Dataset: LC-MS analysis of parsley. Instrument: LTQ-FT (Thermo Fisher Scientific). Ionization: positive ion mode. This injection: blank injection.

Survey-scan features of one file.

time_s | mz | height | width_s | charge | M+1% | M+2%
4847 | 502.6069 | 6.9e3 | 13 | - | - | -
4847 | 345.2817 | 4.6e3 | 40 | - | - | -
4852 | 609.3245 | 4.2e3 | 27 | - | - | -
4854 | 614.3233 | 1.5e4 | 19 | - | - | -
4854 | 691.1095 | 1.3e4 | 47 | - | - | -
4854 | 552.8961 | 1.3e4 | 17 | - | - | -
4854 | 502.6337 | 9.2e3 | 19 | - | - | -
4854 | 789.8395 | 7.9e3 | 17 | - | - | -
4854 | 368.5982 | 4.8e3 | 17 | - | - | -
4854 | 611.6049 | 3.9e3 | 189 | - | - | -
4858 | 502.6132 | 9.8e3 | 9 | - | - | -
4858 | 394.9139 | 6.3e3 | 15 | - | - | -
4858 | 1348.9186 | 5.1e3 | 53 | - | - | -
4860 | 789.8081 | 8.3e3 | 28 | - | - | -
4860 | 425.2909 | 5.3e3 | 28 | - | - | -
4860 | 552.8597 | 4.5e3 | 19 | - | - | -
4862 | 323.2399 | 4.1e3 | 13 | - | - | -
4865 | 359.2610 | 9.5e3 | 96 | - | - | -
4867 | 691.0996 | 1.5e4 | 19 | - | - | -
4869 | 789.8239 | 8.6e3 | 19 | - | - | -
4869 | 842.4743 | 5.4e3 | 17 | - | - | -
4871 | 253.0858 | 1.5e4 | 21 | 1 | 21 | -
4871 | 502.6170 | 9.8e3 | 15 | - | - | -
4871 | 614.2890 | 8.8e3 | 28 | - | - | -
4871 | 323.2399 | 5.5e3 | 9 | - | - | -
4873 | 1105.7364 | 7.1e3 | 19 | - | - | -
4875 | 552.8664 | 1.4e4 | 23 | - | - | -
4875 | 394.9073 | 5.5e3 | 21 | - | - | -
4875 | 376.2875 | 4.7e3 | 51 | 1 | 26 | -
4877 | 368.5939 | 5.1e3 | 11 | - | - | -
4879 | 502.6336 | 9.1e3 | 9 | - | - | -
4879 | 198.1852 | 5.6e3 | 51 | - | - | -
4882 | 328.2744 | 5.0e3 | 19 | - | - | -
4884 | 324.2068 | 9.8e3 | 45 | - | - | -
4884 | 471.2456 | 4.2e3 | 15 | - | - | -
4886 | 552.9030 | 1.6e4 | 21 | - | - | -
4886 | 394.9321 | 6.6e3 | 19 | - | - | -
4886 | 368.6003 | 5.0e3 | 17 | - | - | -
4888 | 789.8410 | 7.1e3 | 28 | - | - | -
4888 | 342.2538 | 5.3e3 | 36 | - | - | -
